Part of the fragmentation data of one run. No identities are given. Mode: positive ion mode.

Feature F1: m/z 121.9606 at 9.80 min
+++ (> 50 %): m/z 121.967
+ (≤ 15 %): m/z 122.095; 121.076

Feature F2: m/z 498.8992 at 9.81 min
+++ (> 50 %): m/z 226.952
++ (15–50 %): m/z 158.966; 90.977
+ (≤ 15 %): m/z 495.574; 362.925; 101.074; 294.846; 496.213; 226.899; 301.206; 431.867; 360.955; 496.569; 497.152; 452.811; 337.207; 363.934; 214.994; 227.031; 318.986; 333.018; 358.880

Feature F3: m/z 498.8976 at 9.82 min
+++ (> 50 %): m/z 226.951
++ (15–50 %): m/z 158.962
+ (≤ 15 %): m/z 362.928; 430.911; 227.954; 296.982; 90.975; 373.232; 496.572; 295.156; 360.917; 193.159; 431.013; 326.871; 191.013; 365.997; 497.355; 226.990; 238.970; 284.807; 361.230; 371.189

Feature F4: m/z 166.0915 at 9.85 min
+++ (> 50 %): m/z 124.086
++ (15–50 %): m/z 125.084; 148.087
+ (≤ 15 %): m/z 84.044; 121.973

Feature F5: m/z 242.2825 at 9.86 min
+++ (> 50 %): m/z 107.968; 90.979
++ (15–50 %): m/z 85.096; 99.118; 138.912; 184.972; 172.973; 226.902

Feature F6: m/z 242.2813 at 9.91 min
+++ (> 50 %): m/z 242.285
+ (≤ 15 %): m/z 107.969; 200.002; 226.118; 89.991; 171.097; 195.972; 133.036; 190.989; 202.137; 143.966; 175.037; 201.023; 213.994

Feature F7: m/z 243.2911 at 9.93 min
+++ (> 50 %): m/z 243.288; 107.967
++ (15–50 %): m/z 115.964; 185.889; 97.101; 237.001; 228.902
+ (≤ 15 %): m/z 90.975; 160.079; 85.104; 108.988

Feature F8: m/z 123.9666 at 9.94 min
+++ (> 50 %): m/z 123.964
++ (15–50 %): m/z 88.911
+ (≤ 15 %): m/z 97.077; 100.949; 83.060; 107.063

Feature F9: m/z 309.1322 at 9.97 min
+++ (> 50 %): m/z 309.135
++ (15–50 %): m/z 90.975
+ (≤ 15 %): m/z 175.028; 197.037; 140.967; 261.146; 138.908; 173.010; 241.050; 239.087; 235.095; 240.952; 307.182; 107.966; 307.154; 307.211; 122.986; 181.118

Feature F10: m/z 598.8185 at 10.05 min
+++ (> 50 %): m/z 226.955
++ (15–50 %): m/z 158.965; 362.924; 430.914
+ (≤ 15 %): m/z 263.963; 294.937; 90.976; 368.958; 504.939; 313.278; 553.969; 531.401; 211.012; 228.964; 342.908; 465.009; 324.900; 595.337; 169.020; 561.015; 564.358; 363.924

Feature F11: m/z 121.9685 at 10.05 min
+++ (> 50 %): m/z 121.966
+ (≤ 15 %): m/z 90.933; 95.059; 98.951

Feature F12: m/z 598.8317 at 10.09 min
+++ (> 50 %): m/z 226.953; 362.930
++ (15–50 %): m/z 294.937; 430.923; 158.966; 363.934
+ (≤ 15 %): m/z 200.959; 596.593; 90.980; 504.935; 364.919; 255.939; 260.058; 465.136; 487.025; 292.167; 520.832; 208.809; 227.953; 548.990; 159.970; 393.986

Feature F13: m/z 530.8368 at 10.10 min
+++ (> 50 %): m/z 226.952
++ (15–50 %): m/z 158.967
+ (≤ 15 %): m/z 90.976; 226.913; 256.962; 486.972; 198.131; 294.934; 349.938; 148.080; 302.828; 268.934; 159.964; 488.962; 365.031; 325.022; 294.964; 227.954; 250.854; 325.238; 337.104; 495.293

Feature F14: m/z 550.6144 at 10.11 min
+++ (> 50 %): m/z 298.349
++ (15–50 %): m/z 530.360; 90.977; 216.925; 226.950; 118.972; 512.995; 314.957; 125.979; 510.935; 355.992; 267.213; 547.393; 218.923; 162.978; 345.002; 149.025; 299.349; 256.937; 496.737; 415.002; 548.611

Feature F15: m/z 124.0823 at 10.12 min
+++ (> 50 %): m/z 76.965; 83.061; 107.061; 82.064

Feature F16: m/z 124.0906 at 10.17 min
+++ (> 50 %): m/z 124.087
+ (≤ 15 %): m/z 83.059

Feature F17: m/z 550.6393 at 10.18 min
+++ (> 50 %): m/z 298.348
++ (15–50 %): m/z 216.924; 299.351; 226.933
+ (≤ 15 %): m/z 208.974; 293.001; 413.002; 494.363; 106.965; 480.987; 195.973; 541.336; 101.052; 259.006; 425.493; 423.109; 250.005; 200.936; 409.227; 222.975; 243.945; 255.127

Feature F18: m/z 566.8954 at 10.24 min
+++ (> 50 %): m/z 226.953
++ (15–50 %): m/z 362.932; 158.967; 430.923; 90.978; 294.939
+ (≤ 15 %): m/z 295.893; 282.293; 350.273; 295.037; 433.911; 176.972; 497.002; 373.186; 563.355; 175.949; 296.903; 227.872; 265.272; 269.006; 309.324; 354.993

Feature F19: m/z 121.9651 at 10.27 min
+++ (> 50 %): m/z 121.966
+ (≤ 15 %): m/z 122.095

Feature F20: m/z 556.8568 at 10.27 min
+++ (> 50 %): m/z 226.947; 420.886
++ (15–50 %): m/z 352.896; 158.969; 362.927; 553.838; 196.218; 420.928; 90.975; 376.314; 200.950; 554.890; 217.082; 367.229; 420.794; 216.925; 553.362; 422.885; 554.344; 440.938; 157.120; 512.779

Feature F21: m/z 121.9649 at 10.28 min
+++ (> 50 %): m/z 121.966
+ (≤ 15 %): m/z 103.963; 82.940

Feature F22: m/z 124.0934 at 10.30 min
+++ (> 50 %): m/z 83.061
++ (15–50 %): m/z 107.059

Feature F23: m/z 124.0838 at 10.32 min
+++ (> 50 %): m/z 124.087
+ (≤ 15 %): m/z 83.061; 97.076; 84.043; 122.071

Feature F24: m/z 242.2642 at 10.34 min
+++ (> 50 %): m/z 107.965
++ (15–50 %): m/z 85.104; 209.106; 90.980; 184.041; 197.982; 199.095; 173.994
+ (≤ 15 %): m/z 213.032; 221.022

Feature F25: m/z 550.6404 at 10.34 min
+++ (> 50 %): m/z 298.347
++ (15–50 %): m/z 226.950; 243.941; 299.358; 265.999; 485.373; 383.037; 547.368; 105.932; 343.221; 510.994; 211.036
+ (≤ 15 %): m/z 166.057; 548.564; 175.034; 195.973; 123.114; 132.985; 181.043; 270.074; 284.283; 548.603

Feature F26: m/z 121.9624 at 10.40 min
+++ (> 50 %): m/z 121.966
+ (≤ 15 %): m/z 81.068

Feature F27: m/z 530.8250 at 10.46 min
+++ (> 50 %): m/z 226.952
++ (15–50 %): m/z 158.965; 90.976
+ (≤ 15 %): m/z 488.967; 191.021; 326.957; 195.972; 341.058; 256.964; 294.936; 216.898; 135.008; 465.250; 158.995; 394.940; 167.043; 200.949; 120.990; 188.972; 396.289; 252.929; 346.029

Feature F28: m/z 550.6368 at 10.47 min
+++ (> 50 %): m/z 298.348
+ (≤ 15 %): m/z 548.619; 329.210; 478.264; 299.358; 412.225; 413.081; 547.483; 216.915; 537.865; 547.884; 415.049; 144.005; 301.176; 460.867; 120.989; 219.035; 326.893; 459.101; 506.966; 87.045; 346.985

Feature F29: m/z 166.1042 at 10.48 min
+++ (> 50 %): m/z 124.088
++ (15–50 %): m/z 149.069; 150.067
+ (≤ 15 %): m/z 121.972; 125.074; 123.120

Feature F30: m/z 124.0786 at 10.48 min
+++ (> 50 %): m/z 83.060; 107.947
++ (15–50 %): m/z 82.934; 84.037; 107.060

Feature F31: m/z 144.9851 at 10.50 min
+++ (> 50 %): m/z 121.967
++ (15–50 %): m/z 144.983
+ (≤ 15 %): m/z 131.960; 123.967

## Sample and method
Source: Homo sapiens
Acquired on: impact
Study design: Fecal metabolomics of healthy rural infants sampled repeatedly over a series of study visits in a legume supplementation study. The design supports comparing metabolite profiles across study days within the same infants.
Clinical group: healthy
Extract: ethanol-water (9:1)
Method: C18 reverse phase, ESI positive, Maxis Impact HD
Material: feces
Time: day 12
Title: Malawi Legume Study
